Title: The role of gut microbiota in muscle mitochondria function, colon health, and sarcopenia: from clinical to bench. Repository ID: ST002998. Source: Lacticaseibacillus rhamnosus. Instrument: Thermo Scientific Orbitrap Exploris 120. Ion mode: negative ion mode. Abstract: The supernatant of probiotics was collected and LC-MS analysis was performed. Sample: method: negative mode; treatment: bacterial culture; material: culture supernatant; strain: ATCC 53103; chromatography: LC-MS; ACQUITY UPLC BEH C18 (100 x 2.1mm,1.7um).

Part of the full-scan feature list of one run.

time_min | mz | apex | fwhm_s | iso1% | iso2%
1.95 | 483.2 | 1.4e5 | 9 | 34 | -
1.95 | 532.2 | 1.1e5 | 3 | - | -
1.95 | 777.1 | 8.6e4 | 5 | - | -
1.95 | 482.2 | 7.6e4 | 10 | - | -
1.96 | 347.1 | 1.8e5 | 13 | - | -
1.97 | 393.0 | 5.4e5 | 7 | - | -
1.97 | 312.2 | 5.4e5 | 7 | - | -
1.97 | 501.1 | 4.7e5 | 5 | 25 | -
1.97 | 427.1 | 4.2e5 | 5 | - | -
1.97 | 398.1 | 4.0e5 | 4 | - | -
1.97 | 323.1 | 2.8e5 | 6 | - | -
1.97 | 336.2 | 2.0e5 | 6 | - | -
1.97 | 237.0 | 2.0e5 | 14 | - | -
1.97 | 593.1 | 1.3e5 | 5 | - | -
1.97 | 106.0 | 5.6e4 | 8 | - | -
1.97 | 768.5 | 5.0e4 | 11 | - | -
1.98 | 247.1 | 6.3e5 | 5 | - | -
1.98 | 307.1 | 4.6e5 | 5 | - | -
1.98 | 332.1 | 4.3e5 | 5 | - | -
1.98 | 577.1 | 3.7e5 | 7 | - | -
1.98 | 485.1 | 1.8e5 | 3 | - | -
1.98 | 407.2 | 1.7e5 | 13 | - | -
1.98 | 397.0 | 1.6e5 | 9 | - | -
1.98 | 409.2 | 7.5e4 | 7 | - | -
1.98 | 386.1 | 5.4e4 | 7 | - | -
1.99 | 174.0 | 7.6e5 | 21 | - | -
1.99 | 241.1 | 5.7e5 | 6 | - | -
1.99 | 236.1 | 4.4e5 | 6 | - | -
1.99 | 429.1 | 4.3e5 | 9 | - | -
1.99 | 283.3 | 3.2e5 | 23 | - | -
1.99 | 138.1 | 2.2e5 | 5 | - | -
1.99 | 251.1 | 9.9e4 | 7 | - | -
1.99 | 126.1 | 6.9e4 | 13 | - | -
1.99 | 750.4 | 6.8e4 | 3 | - | -
1.99 | 469.2 | 3.8e4 | 7 | - | -
1.99 | 507.2 | 3.7e4 | 4 | - | -
2.01 | 186.1 | 9.3e5 | 9 | - | -
2.01 | 293.1 | 4.7e5 | 6 | - | -
2.01 | 463.2 | 4.0e5 | 5 | 26 | -
2.01 | 311.2 | 2.8e5 | 5 | - | -
2.01 | 337.1 | 1.2e5 | 11 | - | -
2.01 | 518.3 | 6.4e4 | 5 | - | -
2.02 | 176.0 | 5.5e5 | 5 | - | -
2.02 | 73.0 | 3.0e5 | 17 | - | -
2.02 | 195.1 | 1.8e5 | 9 | - | -
2.02 | 445.2 | 1.1e5 | 10 | - | -
2.02 | 453.3 | 6.2e4 | 3 | - | -
2.03 | 214.1 | 7.8e5 | 3 | - | -
2.03 | 435.2 | 5.4e5 | 5 | 23 | 14
2.03 | 285.1 | 5.3e5 | 5 | - | -
2.03 | 522.3 | 1.4e5 | 7 | - | -
2.03 | 345.1 | 1.2e5 | 5 | - | -
2.03 | 490.2 | 9.7e4 | 13 | - | -
2.03 | 81.0 | 6.3e4 | 5 | - | -
2.04 | 306.2 | 4.0e5 | 4 | - | -
2.04 | 374.2 | 2.1e5 | 10 | - | -
2.04 | 586.4 | 8.2e4 | 7 | - | -
2.04 | 205.1 | 8.1e4 | 12 | - | -
2.04 | 453.3 | 6.4e4 | 3 | - | -
2.04 | 400.1 | 4.1e4 | 5 | - | -
2.04 | 443.3 | 3.8e4 | 5 | - | -
2.04 | 413.3 | 3.4e4 | 5 | - | -
2.05 | 391.2 | 3.3e5 | 8 | 39 | -
2.05 | 225.1 | 2.1e5 | 23 | - | -
2.05 | 94.0 | 6.2e4 | 11 | - | -
2.05 | 70.0 | 4.9e4 | 6 | - | -
2.05 | 1087.6 | 3.4e4 | 5 | - | -
2.06 | 213.1 | 9.3e5 | 5 | - | -
2.06 | 123.1 | 2.4e5 | 5 | - | -
2.06 | 194.0 | 1.5e5 | 7 | - | -
2.06 | 1103.6 | 1.3e5 | 8 | - | -
2.06 | 295.1 | 1.2e5 | 18 | - | -
2.06 | 439.1 | 9.0e4 | 3 | - | -
2.06 | 157.1 | 5.4e4 | 7 | - | -
2.06 | 360.1 | 3.7e4 | 4 | - | -
2.07 | 173.1 | 8.0e5 | 5 | - | -
2.07 | 143.0 | 6.5e5 | 5 | - | -
2.07 | 159.0 | 2.6e5 | 13 | - | -
2.07 | 233.1 | 2.1e5 | 12 | - | -
2.07 | 261.1 | 1.7e5 | 4 | - | -
2.08 | 196.1 | 3.9e5 | 7 | - | -
2.08 | 351.1 | 2.9e5 | 3 | - | -
2.08 | 245.1 | 2.6e5 | 5 | - | -
2.08 | 1059.6 | 1.0e5 | 11 | 59 | -
2.08 | 683.1 | 2.9e4 | 5 | - | -
2.10 | 329.1 | 6.0e5 | 5 | - | -
2.10 | 190.0 | 3.5e5 | 5 | - | -
2.10 | 185.0 | 3.1e5 | 5 | - | -
2.10 | 325.0 | 2.4e5 | 7 | - | -
2.10 | 271.1 | 1.9e5 | 6 | - | -
2.10 | 108.0 | 1.9e5 | 5 | - | -
2.10 | 247.1 | 1.8e5 | 5 | - | -
2.10 | 264.1 | 1.8e5 | 5 | - | -
2.10 | 251.1 | 1.5e5 | 11 | - | -
2.10 | 368.2 | 1.5e5 | 4 | - | -
2.10 | 318.1 | 1.2e5 | 3 | - | -
2.10 | 404.2 | 8.6e4 | 3 | - | -
2.10 | 1104.6 | 8.3e4 | 7 | 43 | -
2.10 | 1086.6 | 5.8e4 | 7 | - | -
2.10 | 1131.6 | 4.8e4 | 4 | - | -
2.10 | 82.0 | 3.9e4 | 7 | - | -
2.11 | 160.0 | 4.0e5 | 5 | - | -
2.11 | 273.1 | 3.1e5 | 11 | 11 | -
2.11 | 423.1 | 6.8e4 | 6 | - | -
2.11 | 397.2 | 4.6e4 | 6 | - | -
2.12 | 441.1 | 3.4e5 | 3 | - | -
2.12 | 467.1 | 2.1e5 | 5 | - | -
2.12 | 1147.6 | 1.6e5 | 7 | - | -
2.12 | 431.2 | 5.9e4 | 11 | - | -
2.13 | 116.1 | 9.9e5 | 48 | - | -
2.13 | 349.1 | 9.3e5 | 3 | 10 | -
2.13 | 270.1 | 2.2e5 | 4 | - | -
2.13 | 289.1 | 1.8e5 | 3 | - | -
2.13 | 282.1 | 1.8e5 | 3 | - | -
2.13 | 253.1 | 1.6e5 | 7 | - | -
2.13 | 419.1 | 1.5e5 | 3 | - | -
2.13 | 434.1 | 1.3e5 | 5 | - | -
2.13 | 426.2 | 1.1e5 | 5 | - | -
2.13 | 1191.7 | 1.0e5 | 5 | - | -
2.13 | 639.1 | 1.0e5 | 4 | - | -
2.13 | 494.2 | 8.6e4 | 3 | - | -
2.13 | 388.1 | 8.4e4 | 4 | - | -
2.13 | 298.1 | 8.3e4 | 7 | - | -
2.13 | 615.1 | 6.4e4 | 4 | - | -
2.13 | 510.3 | 4.6e4 | 5 | - | -
2.13 | 433.2 | 4.0e4 | 5 | - | -
2.13 | 485.2 | 3.9e4 | 4 | - | -
2.14 | 803.2 | 1.0e6 | 3 | 34 | -
2.14 | 445.1 | 6.8e5 | 4 | 22 | -
2.14 | 825.2 | 5.8e5 | 3 | 42 | -
2.14 | 243.1 | 5.7e5 | 4 | - | -
2.14 | 306.2 | 5.6e5 | 4 | - | -
2.14 | 303.1 | 4.8e5 | 5 | - | -
2.14 | 412.1 | 3.9e5 | 4 | - | -
2.14 | 573.1 | 3.5e5 | 3 | - | -
2.14 | 135.0 | 3.4e5 | 5 | - | -
2.14 | 263.1 | 2.8e5 | 9 | - | -
2.14 | 847.2 | 2.4e5 | 3 | 38 | -
2.14 | 511.2 | 1.9e5 | 3 | 28 | -
2.14 | 421.1 | 1.9e5 | 3 | - | -
2.14 | 571.1 | 1.8e5 | 5 | - | -
2.14 | 460.1 | 1.6e5 | 4 | - | -
2.14 | 305.1 | 1.4e5 | 4 | - | -
2.14 | 399.3 | 7.4e4 | 7 | - | -
2.14 | 284.3 | 7.0e4 | 13 | - | -
2.14 | 583.2 | 5.3e4 | 3 | - | -
2.15 | 330.1 | 3.4e5 | 4 | - | -
2.15 | 352.1 | 2.4e5 | 5 | - | -
2.15 | 574.2 | 2.2e5 | 3 | - | -
2.15 | 279.1 | 1.7e5 | 4 | - | -
2.15 | 593.1 | 1.2e5 | 3 | - | -
2.15 | 713.2 | 1.0e5 | 4 | - | -
2.15 | 341.1 | 6.8e4 | 3 | - | -
2.15 | 517.2 | 6.0e4 | 3 | - | -
2.16 | 333.1 | 5.4e5 | 3 | - | -
2.17 | 379.1 | 1.0e6 | 4 | 15 | -
2.17 | 357.1 | 8.1e5 | 3 | - | -
2.17 | 171.0 | 2.6e5 | 3 | - | -
2.17 | 395.1 | 1.7e5 | 3 | - | -
2.17 | 297.2 | 8.4e4 | 15 | - | -
2.20 | 249.1 | 2.7e5 | 5 | - | -
2.21 | 293.2 | 4.5e5 | 2 | - | -
2.22 | 344.2 | 5.2e5 | 5 | - | -
2.22 | 364.2 | 2.4e5 | 4 | - | -
2.23 | 277.1 | 4.8e5 | 6 | - | -
2.23 | 314.2 | 4.7e5 | 2 | - | -
2.24 | 217.0 | 5.3e5 | 9 | - | -
2.24 | 281.2 | 2.7e5 | 7 | - | -
2.24 | 550.4 | 2.3e5 | 5 | - | -
2.25 | 275.1 | 1.3e6 | 3 | - | -
2.25 | 252.1 | 7.5e5 | 3 | - | -
2.25 | 504.3 | 3.5e5 | 5 | - | -
2.29 | 489.3 | 7.8e5 | 3 | - | -
2.32 | 222.1 | 1.5e6 | 3 | - | -
2.32 | 405.2 | 1.4e6 | 7 | - | -
2.32 | 330.2 | 1.2e6 | 5 | - | -
2.32 | 291.1 | 1.0e6 | 8 | - | -
2.33 | 369.9 | 1.2e6 | 11 | - | -
2.35 | 269.1 | 1.3e6 | 7 | - | -
2.35 | 131.1 | 1.0e6 | 8 | - | -
2.35 | 128.0 | 7.2e5 | 9 | - | -
2.35 | 172.1 | 4.5e5 | 7 | - | -
2.36 | 155.0 | 1.3e6 | 3 | - | -
2.36 | 444.2 | 5.4e5 | 3 | - | -
2.37 | 317.1 | 7.6e5 | 2 | - | -
2.37 | 174.1 | 4.6e5 | 5 | - | -
2.38 | 167.0 | 2.9e5 | 4 | - | -
2.39 | 103.0 | 8.7e5 | 3 | - | -
2.39 | 213.0 | 7.6e5 | 3 | - | -
2.40 | 255.2 | 6.9e5 | 7 | - | -
2.40 | 217.0 | 5.8e5 | 5 | - | -
2.40 | 249.1 | 3.5e5 | 3 | - | -
2.40 | 199.1 | 2.1e5 | 4 | - | -
2.42 | 332.1 | 8.2e5 | 4 | - | -
2.42 | 642.4 | 6.1e5 | 3 | - | -
2.42 | 229.1 | 5.1e5 | 3 | - | -
2.42 | 425.2 | 4.3e5 | 5 | - | -
2.42 | 153.0 | 2.0e5 | 9 | - | -
2.43 | 300.2 | 9.1e5 | 4 | 21 | -
2.43 | 198.1 | 4.6e5 | 3 | - | -
